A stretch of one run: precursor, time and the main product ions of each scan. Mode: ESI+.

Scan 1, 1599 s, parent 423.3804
m/z 405.3710  61, 163.1474  29, 151.1474  49, 137.1319  39, 123.1163  78, 121.1006  30, 111.1162  30, 109.1005  100, 97.1005  30, 95.0848  50

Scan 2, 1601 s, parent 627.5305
m/z 610.3702  35, 609.7549  10, 516.4563  5, 515.3748  3, 341.9197  5, 341.2733  100, 339.2929  11, 271.3363  2, 269.2040  5, 203.1883  4

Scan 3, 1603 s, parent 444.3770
m/z 427.5099  87, 426.4198  100, 408.4551  12, 399.3871  21, 388.3185  32, 386.4600  12, 345.2951  38, 318.2873  20, 224.1454  17, 223.1569  21

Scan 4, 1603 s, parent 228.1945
m/z 228.1945  57, 211.1685  32, 210.1844  65, 193.1578  65, 175.1473  100, 133.1006  17, 119.0849  17, 109.1005  55, 97.1005  21, 95.0848  56

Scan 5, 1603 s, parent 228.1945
m/z 211.1617  100, 210.2107  16, 193.1680  88, 175.1724  36, 129.0763  2, 109.1364  4, 97.1177  4, 95.1029  2

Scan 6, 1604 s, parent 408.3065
m/z 408.3094  36, 406.2767  24, 391.2894  28, 390.3977  100, 363.2511  23, 362.3029  60, 266.1332  47, 250.1451  70, 249.1494  28, 221.1709  53

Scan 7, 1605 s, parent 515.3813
m/z 497.3157  5, 459.2639  100, 441.2531  35, 403.3049  4, 403.2014  25, 385.1924  3, 347.1394  5, 123.1173  3, 109.1009  4, 95.0847  3

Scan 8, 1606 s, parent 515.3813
m/z 498.4281  10, 497.3647  38, 480.4375  3, 472.3973  3, 459.2854  100, 457.5026  3, 455.3506  3, 441.3048  20, 403.3613  12, 389.3426  3

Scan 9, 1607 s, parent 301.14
m/z 284.2982  67, 283.2467  100, 255.3104  20, 245.0770  43, 231.2324  23, 227.1472  17, 217.2269  27, 203.1945  42, 189.2386  11, 149.1835  20

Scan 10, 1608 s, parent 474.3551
m/z 458.2992  100, 457.3399  15, 419.2400  29, 418.2587  7, 417.4180  2, 363.3262  2, 332.3041  2

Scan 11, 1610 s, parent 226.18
m/z 209.1583  54, 208.1991  100, 191.1720  34, 173.1273  35, 149.1717  2, 95.1177  2

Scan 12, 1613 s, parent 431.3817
m/z 413.3541  27, 312.2939  22, 311.3029  15, 272.1232  10, 244.0844  100, 228.1656  36, 209.1212  10, 191.1296  8, 173.1011  30, 163.1126  10

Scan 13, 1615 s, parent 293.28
m/z 275.2499  100, 205.1692  9, 191.1745  30, 177.2001  10, 167.1404  31, 151.1884  10, 149.1350  10, 125.0860  11, 123.1110  11, 109.1104  13

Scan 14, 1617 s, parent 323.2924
m/z 323.2915  100, 305.2822  49, 155.1060  36, 151.1474  53, 137.1319  60, 137.0954  32, 123.1162  78, 113.0590  94, 109.1005  74, 95.0848  50

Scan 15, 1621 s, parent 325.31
m/z 307.2391  100, 289.2612  28, 283.2007  14, 249.1997  9, 191.1789  8, 181.1970  8, 165.1903  9, 137.1129  14, 123.1255  14, 109.0566  8

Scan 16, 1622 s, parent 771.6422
m/z 763.8912  11, 762.8635  13, 755.6967  7, 754.7435  100, 753.6305  26, 736.5096  19, 711.7755  7, 692.5793  8, 459.3004  8, 351.2425  6

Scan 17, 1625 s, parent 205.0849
m/z 187.1825  16, 163.2040  27, 149.0884  100, 147.0549  2, 135.1079  51

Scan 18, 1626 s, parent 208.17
m/z 191.1172  100, 190.1867  13, 180.1807  42, 173.1235  27, 163.1602  6, 107.0157  2

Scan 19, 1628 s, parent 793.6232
m/z 784.5771  33, 776.7308  88, 775.6741  91, 762.8648  29, 758.6786  35, 735.0631  49, 733.4172  28, 608.6304  100, 606.5157  31, 408.3215  89

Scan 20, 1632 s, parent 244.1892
m/z 244.1900  8, 227.1632  38, 209.1532  9, 198.1843  15, 181.1579  93, 163.1474  100, 121.1005  16, 107.0850  12, 97.1005  23, 95.0849  9

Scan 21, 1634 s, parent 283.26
m/z 266.3002  44, 265.1994  100, 248.2733  24, 247.1898  43, 227.2726  17, 214.1680  20, 191.2222  11, 130.1683  16, 125.1224  9, 102.1174  48

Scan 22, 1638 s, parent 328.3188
m/z 328.3199  100, 311.2928  79, 310.3089  34, 267.2676  7, 137.1320  3, 123.1161  5, 111.1162  4, 109.1005  7, 97.1005  5, 95.0847  10

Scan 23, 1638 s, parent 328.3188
m/z 328.3205  13, 311.2960  100, 310.3497  34, 300.3566  3, 293.2894  3

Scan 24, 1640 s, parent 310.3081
m/z 293.2837  100, 292.3435  10, 275.2986  53, 254.2435  4, 240.2326  5, 226.2547  6, 212.1993  5, 198.1908  4, 184.1986  4, 97.0967  4

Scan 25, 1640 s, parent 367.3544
m/z 322.3094  45, 165.1630  21, 151.1475  41, 137.1320  48, 125.1319  19, 123.1163  100, 111.1163  46, 109.1006  82, 97.1004  59, 95.0849  53

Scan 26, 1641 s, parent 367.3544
m/z 367.3556  16, 349.3569  100, 340.3535  10, 331.3636  25, 323.3150  8, 165.1962  11, 151.1516  14, 137.1225  9, 123.1123  12, 109.1067  10

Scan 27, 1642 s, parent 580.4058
m/z 563.3870  5, 562.4518  11, 525.2496  7, 524.3590  12, 497.3712  11, 496.3871  100, 478.3334  3

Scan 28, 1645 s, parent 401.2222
m/z 401.2219  100, 383.3288  1, 345.1599  32, 312.2964  8, 311.2929  31, 289.0974  2, 149.0591  1

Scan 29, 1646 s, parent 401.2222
m/z 384.2890  7, 383.3897  35, 365.3444  5, 346.1680  8, 345.1924  100, 312.2993  28, 311.3387  78, 275.2698  4, 233.1288  4, 149.1299  4

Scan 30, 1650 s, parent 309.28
m/z 291.3014  100, 273.2290  11, 263.2220  13, 165.1640  11, 151.1757  12, 137.1417  11, 123.1023  11, 111.1510  10, 109.0850  13, 97.0869  9

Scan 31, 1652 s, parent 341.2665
m/z 323.3790  100, 313.2827  9, 299.2749  36, 296.3416  10, 285.2582  39, 281.1924  25, 267.2523  44, 228.9983  34, 117.0318  18, 109.1061  8

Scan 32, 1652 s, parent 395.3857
m/z 191.1787  24, 151.1476  56, 149.1320  21, 137.1320  48, 125.1319  24, 123.1164  73, 111.1163  60, 109.1007  100, 97.1006  51, 95.0849  44

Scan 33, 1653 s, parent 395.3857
m/z 377.3493  100, 359.3857  39, 193.1883  40, 191.1689  20, 165.1597  36, 151.1215  51, 137.0964  30, 123.1024  38, 111.1090  23, 109.0847  50

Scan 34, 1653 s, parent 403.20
m/z 385.3477  20, 348.1986  3, 347.1410  100, 346.3292  6, 329.1840  3, 291.0841  5, 217.0503  4

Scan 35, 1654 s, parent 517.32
m/z 515.2493  47, 461.2687  100, 405.1723  48, 232.1780  47, 151.1468  62, 149.0575  57, 123.1170  73, 111.1164  80, 109.1005  77, 95.0844  47

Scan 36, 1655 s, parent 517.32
m/z 500.4035  25, 499.4081  100, 481.4691  13, 473.5256  5, 461.2470  37, 459.4850  11, 443.3499  8, 405.4487  10, 403.0873  6, 377.3810  6

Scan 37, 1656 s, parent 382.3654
m/z 382.3633  91, 365.3731  6, 364.3056  19, 355.3283  4, 354.3850  100, 326.3176  6, 323.3830  2

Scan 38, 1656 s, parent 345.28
m/z 345.2770  100, 327.2669  1, 289.0973  4, 219.1370  2, 201.1265  21, 191.1065  1, 177.0899  1, 173.0956  1, 149.0593  1, 135.0795  1

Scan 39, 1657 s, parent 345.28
m/z 327.3109  20, 290.2563  3, 289.1425  21, 283.3221  4, 271.2659  4, 261.2978  6, 219.1888  11, 201.1741  100, 173.2143  5, 149.1537  5

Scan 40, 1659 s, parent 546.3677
m/z 529.3777  100, 528.5541  84, 527.5028  15, 511.4158  20, 510.5577  9, 488.5207  9, 487.4416  11, 459.3894  17, 391.3885  21, 296.3635  11

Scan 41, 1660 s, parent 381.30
m/z 363.3337  100, 345.3943  18, 335.4016  22, 325.2492  46, 321.2592  7, 195.1584  7, 193.1462  5, 137.0963  7, 123.1655  10, 109.1052  5

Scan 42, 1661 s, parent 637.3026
m/z 637.2993  100, 581.2899  17, 581.2168  10, 525.2227  4, 449.1467  5, 393.0845  4, 353.1861  23, 297.1238  2, 165.0303  3, 133.0853  2

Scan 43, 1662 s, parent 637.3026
m/z 628.9750  15, 582.2421  2, 581.3127  100, 525.2881  4, 353.1829  6

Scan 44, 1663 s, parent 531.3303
m/z 514.2579  8, 513.4518  47, 495.4535  4, 485.4243  7, 475.2561  50, 473.5148  11, 457.4081  6, 446.3836  12, 419.3082  100, 377.3656  7

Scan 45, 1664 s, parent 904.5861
m/z 887.6265  86, 886.7795  100, 882.5876  35, 874.6351  20, 869.7519  27, 860.7657  28, 817.5400  40, 804.8287  20, 645.5939  52, 287.0216  53

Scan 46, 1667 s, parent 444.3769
m/z 427.3490  44, 426.3982  75, 408.4220  11, 388.3279  13, 386.3941  13, 371.2348  11, 318.2787  11, 311.3210  100, 300.3367  14, 223.1312  15

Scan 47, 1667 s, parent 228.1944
m/z 228.1945  51, 211.1685  26, 210.1844  61, 193.1579  55, 175.1473  100, 151.1474  16, 133.1006  17, 109.1006  48, 97.1005  18, 95.0848  49

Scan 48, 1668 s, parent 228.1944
m/z 211.1665  100, 210.2015  14, 193.1483  83, 175.1409  35, 151.0849  3, 97.1195  3, 95.1284  3

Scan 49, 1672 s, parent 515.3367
m/z 497.3116  5, 472.2850  6, 471.2812  5, 459.2641  100, 441.2531  44, 403.3030  4, 403.2010  19, 402.2954  4, 385.1897  4, 347.1384  5

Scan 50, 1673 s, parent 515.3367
m/z 498.3050  8, 497.3817  35, 496.4784  8, 479.4181  6, 472.2979  3, 471.2998  5, 459.2643  100, 452.4804  2, 441.3170  19, 403.3543  7

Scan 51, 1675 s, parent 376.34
m/z 359.2537  88, 358.3191  100, 341.2518  9, 321.1783  62, 320.3380  9, 313.3793  10, 302.2432  7, 293.2060  16, 250.2237  92, 236.2065  51

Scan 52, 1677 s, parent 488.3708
m/z 453.3347  8, 251.1633  82, 233.1527  100, 215.1423  11, 205.1580  46, 191.1423  14, 187.1476  9, 177.0903  10, 149.0955  20, 135.0798  11

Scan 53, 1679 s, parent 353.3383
m/z 151.1474  40, 149.1317  39, 137.1318  35, 135.1163  28, 123.1162  77, 121.1006  23, 111.1162  39, 109.1006  100, 97.1005  50, 95.0848  66

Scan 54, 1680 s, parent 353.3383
m/z 336.3653  8, 335.3040  100, 317.3257  28, 309.3613  9, 307.2650  10, 191.1741  12, 165.1139  9, 137.1690  7, 125.1451  8, 109.0697  10

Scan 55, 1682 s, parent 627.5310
m/z 610.5032  12, 609.5663  7, 516.5022  2, 342.2709  3, 341.3256  100, 339.2736  11, 269.2179  7, 227.2517  4, 203.2442  4, 185.2197  2

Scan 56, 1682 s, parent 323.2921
m/z 323.2917  100, 305.2824  47, 155.1060  32, 151.1474  56, 137.1318  60, 137.0954  31, 123.1162  70, 113.0590  82, 109.1005  68, 95.0848  45

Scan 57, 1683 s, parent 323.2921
m/z 305.2733  100, 277.2734  41, 253.1944  15, 249.2686  14, 239.1963  23, 225.1879  19, 211.1677  16, 197.1666  16, 183.1294  15, 169.1094  13

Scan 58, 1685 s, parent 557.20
m/z 548.9513  3, 540.0135  100, 538.7781  9, 522.4319  3, 521.4283  2, 501.3975  5, 499.4438  3, 427.0843  2, 340.0421  9, 183.1423  9

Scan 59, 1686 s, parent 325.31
m/z 307.2790  100, 289.2809  28, 283.2758  11, 269.2415  10, 255.2310  7, 241.2083  10, 227.2801  7, 191.2219  10, 123.0996  9, 111.1245  8

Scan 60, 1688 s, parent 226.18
m/z 209.1728  48, 208.1877  100, 191.1496  25, 173.1490  35

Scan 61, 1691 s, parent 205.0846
m/z 205.0858  100, 177.1257  53, 177.0901  31, 163.1097  36, 149.1316  76, 149.0955  29, 135.1159  66, 135.0797  85, 121.1010  61, 111.0870  30

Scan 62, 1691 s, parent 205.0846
m/z 187.2077  6, 177.1860  7, 149.0444  100, 135.1638  24, 121.1286  12, 109.1384  6

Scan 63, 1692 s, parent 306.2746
m/z 289.1533  21, 288.2742  100, 262.2440  8, 250.1360  10, 236.1291  7, 207.2506  7, 203.2213  7, 166.1838  9, 164.1594  7, 136.1489  8

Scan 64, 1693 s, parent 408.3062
m/z 391.3014  18, 390.3379  75, 362.3277  34, 296.0843  100, 295.0791  57, 278.1366  18, 266.1922  21, 250.1422  31, 221.1192  31, 182.9492  18

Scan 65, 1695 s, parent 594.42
m/z 594.4230  14, 576.4138  3, 510.3668  100, 468.2835  4, 426.3097  34, 384.2266  17, 376.2580  44, 375.2499  20, 292.2007  4, 291.1931  27

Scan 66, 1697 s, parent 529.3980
m/z 521.0266  12, 520.3936  24, 512.4221  33, 511.3919  100, 494.4300  13, 473.3262  35, 471.4584  20, 469.4069  9, 455.3781  11, 399.1628  12

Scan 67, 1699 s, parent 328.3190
m/z 328.3199  100, 311.2930  85, 310.3090  32, 298.3088  4, 267.2672  7, 212.2357  2, 123.1163  5, 109.1004  7, 97.1003  6, 95.0848  9

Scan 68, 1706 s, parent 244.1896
m/z 244.1904  9, 227.1632  37, 198.1844  15, 181.1579  98, 163.1474  100, 121.1006  16, 111.0797  7, 107.0850  9, 97.1005  26, 95.0848  10

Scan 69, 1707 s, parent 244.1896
m/z 227.1568  100, 216.1610  9, 198.1928  11, 181.1692  10, 163.1363  4

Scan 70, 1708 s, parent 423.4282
m/z 423.4252  100, 406.3348  8, 405.3452  77, 387.4197  5, 377.3272  18, 367.2213  6, 365.3673  3, 363.3667  3, 349.3120  9, 140.1015  70

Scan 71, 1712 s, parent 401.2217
m/z 384.2469  7, 383.3115  32, 365.1888  5, 355.3381  4, 346.2348  8, 345.1778  100, 312.3335  10, 311.3225  21, 279.2863  3, 149.0611  3

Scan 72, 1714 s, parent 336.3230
m/z 336.3246  100, 180.1739  13, 178.1583  13, 166.1583  16, 164.1427  14, 152.1429  19, 138.1272  17, 124.1115  15, 111.1162  19, 97.1005  43

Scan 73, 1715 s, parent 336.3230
m/z 319.2679  58, 318.3648  100, 224.2722  11, 222.2042  10, 192.2139  19, 178.1896  18, 125.1199  8, 111.0882  24, 97.1110  31, 83.1183  19

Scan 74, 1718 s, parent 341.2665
m/z 323.2967  52, 285.2391  100, 281.3416  12, 267.2310  68, 229.1785  8, 228.2881  9, 137.1304  13, 123.0835  19, 111.1193  26, 95.0975  33

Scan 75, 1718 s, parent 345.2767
m/z 345.2772  100, 289.0975  3, 243.1735  1, 219.1371  3, 201.1265  39, 177.0905  1, 173.0953  5, 149.0591  1

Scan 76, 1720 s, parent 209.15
m/z 192.1458  8, 191.1406  100, 181.2036  6, 173.1445  62, 167.0627  14, 166.1645  5, 163.1889  15, 149.0887  29, 125.1031  5, 81.1086  7

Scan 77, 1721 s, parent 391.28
m/z 373.3249  82, 335.3096  16, 333.3615  18, 307.2874  10, 279.2252  98, 261.1824  14, 233.2068  10, 167.0192  20, 148.9998  100, 113.1309  38

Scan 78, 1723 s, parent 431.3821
m/z 413.4210  19, 244.1511  100, 228.2202  57, 227.1919  14, 209.1550  10, 198.2175  9, 193.1826  8, 181.2339  9, 173.1684  18, 163.1502  13

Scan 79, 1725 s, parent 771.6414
m/z 754.5024  92, 753.6078  70, 740.9857  30, 736.0339  32, 711.6686  34, 659.6835  32, 474.3047  83, 473.3595  100, 284.2619  31, 184.0799  30

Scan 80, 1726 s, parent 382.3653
m/z 382.3658  84, 365.3430  5, 364.3581  18, 354.4137  100, 346.3693  3, 340.3857  8, 326.3579  3

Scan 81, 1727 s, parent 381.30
m/z 363.3116  100, 345.3360  20, 335.3668  20, 325.2867  22, 237.2840  8, 193.1804  8, 165.1573  9, 151.1093  15, 137.1251  17, 123.0824  20

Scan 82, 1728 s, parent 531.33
m/z 514.4816  7, 513.3788  76, 495.4810  10, 485.4702  8, 475.2005  100, 473.3836  14, 457.2652  6, 446.3737  19, 419.3678  13, 401.1217  8

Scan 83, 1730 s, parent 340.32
m/z 322.3086  100, 312.3251  33, 305.2841  14, 295.2988  19, 276.0433  14, 203.2465  14, 111.1161  19, 109.1010  28, 97.1004  34, 95.0852  23

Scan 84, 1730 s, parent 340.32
m/z 323.3088  29, 322.2891  100, 312.2766  40, 305.2416  10, 285.3094  23, 284.2373  8, 267.1750  20, 228.0851  8, 95.1147  10, 81.0522  10

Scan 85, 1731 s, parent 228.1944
m/z 228.1948  58, 211.1686  28, 210.1845  57, 193.1580  59, 175.1474  100, 151.1475  16, 133.1007  18, 109.1006  54, 97.1005  20, 95.0849  51

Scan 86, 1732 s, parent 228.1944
m/z 211.1552  100, 193.1643  90, 175.1606  40, 151.1693  3, 129.1520  2, 97.0940  3

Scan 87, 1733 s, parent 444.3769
m/z 444.3726  100, 427.3189  86, 426.4250  79, 409.3351  14, 388.3019  37, 371.4168  14, 311.2310  25, 300.3104  25, 224.1909  23, 223.1954  27

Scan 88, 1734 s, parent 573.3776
m/z 565.1119  18, 564.2091  75, 556.4879  22, 555.4045  100, 554.4534  22, 515.5112  29, 499.3004  13, 485.5628  10, 461.3949  19, 202.1593  19

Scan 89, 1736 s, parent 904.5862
m/z 887.7381  100, 886.7628  18, 874.7081  4, 869.7258  6, 817.6262  5, 635.3462  5, 385.4045  4, 309.2775  6, 227.2361  13, 200.1591  4

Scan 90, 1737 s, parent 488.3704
m/z 345.2037  13, 251.1630  92, 233.1525  100, 215.1422  13, 209.1526  17, 205.1579  53, 191.1422  15, 163.1473  12, 149.0954  18, 135.0798  16

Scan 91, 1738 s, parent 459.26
m/z 459.2603  14, 403.1993  100, 402.2250  8, 347.1389  45, 291.0767  6

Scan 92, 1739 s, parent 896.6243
m/z 255.2308  17, 227.1995  100, 199.1685  100, 171.1372  15, 111.0435  2

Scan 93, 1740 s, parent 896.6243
m/z 879.6899  35, 878.9064  11, 711.7273  6, 531.3866  2, 487.2639  4, 459.3420  5, 255.2350  25, 243.2766  3, 227.1510  100, 199.1406  62

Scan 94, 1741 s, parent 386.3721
m/z 369.2867  36, 368.3723  100, 351.4140  4, 350.4012  5, 341.3200  100, 340.3286  7, 330.3100  5, 326.3730  3, 324.3626  4, 229.1469  3

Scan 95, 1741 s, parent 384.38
m/z 384.3813  100, 366.3704  6, 356.3782  8, 355.3747  16, 354.3715  1, 300.3241  1, 109.1008  1

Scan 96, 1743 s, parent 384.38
m/z 367.2251  13, 366.4294  100

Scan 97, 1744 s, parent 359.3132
m/z 342.3155  16, 341.3137  100, 303.2248  10, 289.2009  3, 275.1968  3, 215.2311  2, 205.1731  3, 191.2303  34, 189.2154  2

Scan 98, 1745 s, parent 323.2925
m/z 323.2914  100, 305.2824  42, 165.1629  26, 155.1060  33, 151.1474  48, 137.1318  60, 123.1162  66, 113.0590  56, 109.1005  68, 95.0848  47

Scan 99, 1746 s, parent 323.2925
m/z 305.3145  100, 287.3019  13, 277.3064  25, 267.2474  14, 253.2462  14, 249.2462  12, 239.2314  19, 225.2023  18, 211.1945  14, 197.1659  15

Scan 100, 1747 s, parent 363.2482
m/z 345.3130  25, 327.3522  3, 307.2741  13, 305.3197  3, 265.2019  2, 251.1565  100, 247.0314  8, 195.2261  3, 149.0790  5, 139.0863  4

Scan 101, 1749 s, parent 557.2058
m/z 548.8489  5, 540.0625  100, 538.5018  7, 521.4181  3, 501.3720  6, 339.9779  10, 183.1684  11

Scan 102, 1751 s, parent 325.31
m/z 307.2843  100, 289.2492  19, 269.2208  11, 255.1991  10, 241.1386  14, 227.1675  10, 213.1540  10, 199.1313  7, 185.1416  6, 123.0630  5

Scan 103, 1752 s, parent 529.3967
m/z 473.2790  94, 417.2166  100, 361.1543  8, 267.1132  19, 211.0509  9

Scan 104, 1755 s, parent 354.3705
m/z 337.2663  15, 336.3711  100, 326.3842  21, 319.3852  7, 318.3151  5, 309.3709  12, 299.3238  3, 295.3184  9, 97.1339  2

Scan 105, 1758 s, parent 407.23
m/z 389.3644  60, 388.4119  6, 371.3639  6, 351.2630  9, 295.0631  100, 277.0367  10, 182.9665  35, 165.0501  5, 137.1071  4, 123.0904  6

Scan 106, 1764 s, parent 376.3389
m/z 376.3368  100, 359.3051  22, 358.3466  15, 341.3568  2, 321.1985  17, 293.2264  4, 250.1553  17, 236.2805  4, 152.1174  3, 151.1720  4

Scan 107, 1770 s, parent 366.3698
m/z 349.3430  100, 331.3685  19, 311.3872  7, 283.2328  6, 165.1582  8, 151.1260  11, 137.1724  7, 123.1350  11, 111.1077  6, 109.0865  8

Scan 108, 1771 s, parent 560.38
m/z 515.3259  73, 459.2642  100, 441.2519  3, 421.3981  4, 403.2017  48, 309.2770  13, 229.2057  4, 228.2032  32, 227.1997  89, 133.0853  4

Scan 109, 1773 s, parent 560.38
m/z 551.4998  5, 543.4146  8, 542.4949  5, 516.1084  4, 515.3663  100, 448.4659  4, 421.4043  2, 309.3852  2, 228.2689  6, 227.1921  13

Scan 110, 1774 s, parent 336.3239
m/z 336.3247  100, 319.2980  19, 301.2877  11, 138.1271  3, 135.1164  3, 123.1164  3, 111.1163  5, 109.1006  4, 97.1005  9, 95.0848  4

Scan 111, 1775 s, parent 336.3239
m/z 319.3227  100, 318.3365  18, 301.2635  40, 266.2288  4, 240.2580  5, 238.2765  5, 226.2286  4, 212.2228  5, 198.2113  5, 97.1081  5

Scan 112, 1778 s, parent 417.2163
m/z 399.3885  8, 375.2155  9, 363.2032  10, 361.1900  100, 319.1529  7, 305.1321  5

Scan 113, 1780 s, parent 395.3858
m/z 165.1631  25, 151.1475  65, 149.1319  26, 137.1320  50, 125.1319  27, 123.1163  80, 111.1162  66, 109.1006  100, 97.1005  57, 95.0849  42

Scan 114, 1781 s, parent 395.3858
m/z 377.3531  94, 359.3467  71, 193.1823  61, 191.2011  37, 165.1522  57, 151.1569  100, 137.1026  49, 125.1358  44, 123.1169  67, 109.1064  83

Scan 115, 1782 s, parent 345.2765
m/z 327.2785  7, 289.0990  6, 251.1295  5, 243.1834  6, 233.2227  3, 219.1613  11, 201.1201  100, 173.1386  5, 149.1742  3

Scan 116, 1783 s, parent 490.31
m/z 434.2520  30, 378.1892  100, 377.1862  35, 322.1277  14, 321.1241  7, 309.2775  49, 253.1701  7, 252.1669  8, 234.1559  12, 233.1532  7

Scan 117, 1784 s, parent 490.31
m/z 473.3813  100, 472.5221  18, 471.4778  3, 455.3967  4, 434.2967  55, 433.1793  11, 378.3518  5, 309.2917  11, 273.1695  2

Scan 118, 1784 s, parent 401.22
m/z 401.2220  100, 383.3292  13, 365.3184  5, 345.1600  43, 311.2930  3, 289.0978  4, 175.1110  3, 159.1161  1, 109.1007  2, 95.0848  2

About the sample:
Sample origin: Homo sapiens
Mass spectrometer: LTQ Orbitrap Velos
Method: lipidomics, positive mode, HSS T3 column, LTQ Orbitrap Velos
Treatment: mock infection
Material: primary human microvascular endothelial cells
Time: 0 h
Extract: MPLEx chloroform phase (lipids)
Data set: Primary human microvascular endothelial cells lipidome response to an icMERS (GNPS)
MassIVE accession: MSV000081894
